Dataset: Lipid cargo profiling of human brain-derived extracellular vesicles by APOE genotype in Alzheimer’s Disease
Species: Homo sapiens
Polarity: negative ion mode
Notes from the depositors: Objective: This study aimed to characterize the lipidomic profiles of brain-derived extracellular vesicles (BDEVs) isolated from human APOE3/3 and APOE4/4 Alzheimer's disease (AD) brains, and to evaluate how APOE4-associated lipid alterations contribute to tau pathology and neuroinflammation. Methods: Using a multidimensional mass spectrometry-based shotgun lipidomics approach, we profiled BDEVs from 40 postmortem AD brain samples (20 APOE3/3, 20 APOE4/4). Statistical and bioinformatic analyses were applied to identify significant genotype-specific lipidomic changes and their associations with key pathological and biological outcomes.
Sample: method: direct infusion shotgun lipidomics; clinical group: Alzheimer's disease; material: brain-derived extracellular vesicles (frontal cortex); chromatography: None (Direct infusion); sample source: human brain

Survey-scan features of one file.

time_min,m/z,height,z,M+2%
3.50,919.839,4.2e4,-,-
3.50,681.525,4.2e4,-,-
3.50,868.609,4.1e4,-,-
3.50,781.521,3.9e4,-,-
3.50,900.528,3.8e4,-,-
3.50,661.547,3.8e4,-,-
3.50,851.659,3.7e4,-,-
3.50,753.506,3.6e4,-,-
3.50,902.549,3.4e4,-,-
3.51,986.917,5.9e4,-,-
3.51,986.938,4.0e4,-,-
3.51,845.631,3.9e4,-,-
3.51,631.509,3.7e4,-,-
3.51,804.540,2.7e4,-,-
3.52,835.569,5.2e4,-,-
3.52,854.503,4.1e4,-,-
3.52,886.510,3.3e4,-,-
3.52,575.948,3.0e4,-,-
3.56,597.430,2.4e4,-,-
3.57,592.363,4.4e4,1,-
3.57,588.957,4.3e4,-,-
3.57,682.509,4.2e4,-,-
3.57,834.951,3.6e4,-,-
3.57,726.482,3.5e4,-,-
3.57,659.521,3.2e4,-,-
3.57,758.936,3.1e4,-,-
3.57,868.535,3.0e4,-,-
3.57,826.436,2.8e4,-,-
3.57,658.951,2.8e4,-,-
3.58,688.951,2.5e4,-,-
3.58,717.942,2.4e4,-,-
3.60,893.433,3.2e4,-,-
3.60,790.940,2.7e4,-,-
3.61,776.524,2.9e4,-,-
3.64,891.929,3.1e4,-,-
3.65,812.509,5.6e4,-,-
3.65,850.648,5.4e4,-,-
3.65,845.613,5.3e4,-,-
3.65,949.530,5.1e4,-,-
3.65,835.569,5.0e4,-,-
3.65,862.610,4.9e4,-,-
3.65,619.918,4.7e4,-,-
3.65,760.444,4.5e4,-,-
3.65,765.554,4.3e4,-,-
3.65,900.527,4.1e4,-,-
3.65,870.516,4.0e4,-,-
3.65,902.606,3.8e4,-,-
3.65,922.657,3.8e4,-,-
3.65,556.305,3.8e4,-,-
3.65,871.535,3.8e4,-,-
3.65,868.608,3.8e4,-,-
3.65,745.522,3.7e4,-,-
3.65,934.540,3.7e4,-,-
3.65,902.549,3.6e4,-,-
3.65,819.537,3.5e4,-,-
3.65,858.625,3.4e4,-,-
3.65,949.568,3.3e4,-,-
3.65,680.958,3.3e4,-,-
3.65,893.538,3.2e4,-,-
3.65,752.535,2.9e4,-,-
3.65,687.545,2.8e4,-,-
3.65,559.287,2.7e4,-,-
3.65,835.628,4.6e4,-,-
3.65,726.482,4.1e4,-,-
3.65,863.640,4.0e4,-,-
3.65,975.836,3.0e4,-,-
3.65,832.645,2.1e4,-,-
3.66,670.592,5.3e4,-,-
3.66,723.519,2.9e4,-,-
3.66,791.940,2.5e4,-,-
3.67,763.512,3.3e4,-,-
3.70,854.502,4.2e4,-,-
3.70,941.924,4.1e4,-,-
3.70,608.953,3.7e4,-,-
3.70,741.473,3.0e4,-,-
3.70,686.270,2.9e4,-,-
3.70,700.602,2.6e4,-,-
3.70,935.670,2.2e4,-,-
3.71,901.546,6.0e4,-,-
3.71,826.561,5.3e4,1,-
3.71,882.515,5.1e4,-,-
3.71,710.472,4.1e4,-,-
3.71,594.380,3.8e4,-,-
3.71,587.319,3.5e4,-,-
3.71,736.989,3.0e4,-,-
3.71,570.466,3.0e4,-,-
3.71,641.351,2.9e4,-,-
3.71,736.406,2.7e4,-,-
3.72,772.523,6.5e4,-,-
3.72,861.663,5.2e4,-,-
3.72,795.598,3.9e4,-,-
3.72,856.499,3.6e4,-,-
3.72,820.951,3.6e4,-,-
3.72,850.667,3.5e4,-,-
3.72,763.527,3.4e4,-,-
3.72,808.528,3.0e4,-,-
3.72,620.946,2.7e4,-,-
3.72,594.342,2.7e4,-,-
3.72,891.928,2.5e4,-,-
3.72,912.570,2.3e4,-,-
3.72,889.577,3.9e4,-,-
3.72,558.956,3.9e4,-,-
3.72,769.519,3.6e4,-,-
3.72,659.521,3.5e4,-,-
3.72,870.624,3.3e4,-,-
3.72,688.950,3.2e4,-,-
3.72,812.581,3.1e4,-,-
3.72,914.586,3.0e4,-,-
3.72,710.952,2.4e4,-,-
3.72,790.940,2.3e4,-,-
3.73,863.613,2.7e4,-,-
3.74,658.239,2.4e4,-,-
3.77,743.442,2.8e4,-,-
3.77,590.952,2.8e4,-,-
3.78,774.543,5.4e4,-,-
3.78,892.646,4.5e4,-,-
3.78,900.527,4.2e4,-,-
3.78,894.626,4.1e4,-,-
3.78,656.512,3.2e4,-,-
3.78,592.363,3.0e4,-,-
3.78,687.545,2.7e4,-,-
3.78,700.602,2.5e4,-,-
3.79,710.447,3.2e4,-,-
3.79,779.521,2.8e4,-,-
3.79,597.430,2.3e4,-,-
3.79,697.611,2.0e4,-,-
3.79,763.570,2.8e4,-,-
3.80,991.918,4.7e4,-,-
3.80,843.436,4.2e4,-,-
3.80,836.849,2.5e4,-,-
3.81,658.239,2.4e4,-,-
3.82,959.870,3.7e4,-,-
3.86,560.455,6.5e4,-,-
3.86,909.932,6.5e4,-,-
3.86,776.438,6.4e4,-,-
3.86,558.956,6.3e4,-,-
3.86,797.534,6.1e4,-,-
3.86,856.535,5.8e4,-,-
3.86,758.936,5.7e4,-,-
3.86,941.924,5.7e4,-,-
3.86,793.439,5.6e4,-,-
3.86,743.443,5.2e4,-,-
3.86,593.451,5.1e4,-,-
3.86,624.955,5.0e4,-,-
3.86,571.498,4.9e4,-,-
3.86,584.952,4.9e4,-,-
3.86,835.569,4.8e4,-,-
3.86,710.973,4.8e4,-,-
3.86,876.431,4.7e4,-,-
3.86,736.989,4.7e4,-,-
3.86,818.583,4.6e4,-,-
3.86,686.270,4.6e4,-,-
3.86,741.943,4.5e4,-,-
3.86,714.498,4.5e4,-,-
3.86,920.947,4.3e4,-,-
3.86,790.940,4.3e4,-,-
3.86,596.357,4.3e4,-,-
3.86,580.363,4.2e4,-,-
3.86,556.305,4.1e4,-,-
3.86,641.949,4.0e4,-,-
3.86,641.351,3.9e4,-,-
3.86,838.525,3.9e4,-,-
3.87,608.953,6.0e4,-,-
3.87,799.533,3.8e4,-,-
3.89,710.447,3.1e4,-,-
3.90,659.520,3.1e4,-,-
3.90,658.951,3.1e4,-,-
3.91,835.628,6.9e4,-,-
3.91,913.583,6.8e4,-,-
3.91,837.584,6.7e4,-,-
3.91,861.663,6.3e4,-,-
3.91,742.497,6.2e4,-,-
3.91,806.549,6.1e4,-,-
3.91,872.676,6.0e4,-,-
3.91,894.626,5.7e4,-,-
3.91,887.611,5.6e4,-,-
3.91,760.551,5.3e4,-,-
3.91,727.474,5.3e4,-,-
3.91,581.435,5.1e4,-,-
3.91,817.505,4.9e4,-,-
3.91,808.528,4.9e4,-,-
3.91,863.640,4.8e4,-,-
3.91,762.507,4.6e4,-,-
3.91,850.667,4.4e4,-,-
3.91,602.530,3.8e4,-,-
3.91,888.852,3.4e4,-,-
3.91,779.521,3.4e4,-,-
3.91,601.461,3.3e4,-,-
3.91,976.872,3.2e4,-,-
3.91,559.287,3.2e4,-,-
3.91,620.946,3.1e4,-,-
3.91,745.523,3.0e4,-,-
3.91,845.631,2.8e4,-,-
3.92,809.517,6.9e4,-,-
3.92,971.945,5.9e4,-,-
3.92,826.561,5.9e4,-,-
3.92,746.510,5.8e4,-,-
3.92,800.504,3.9e4,-,-
3.92,850.636,3.4e4,-,-
3.92,876.877,3.3e4,-,-
3.92,915.644,2.8e4,-,-
3.92,901.628,2.6e4,-,-
3.93,688.950,2.3e4,-,-
3.93,697.611,3.4e4,-,-
3.94,769.519,3.7e4,-,-
3.94,818.489,2.8e4,-,-
3.95,837.948,2.8e4,-,-
3.96,919.839,3.2e4,-,-
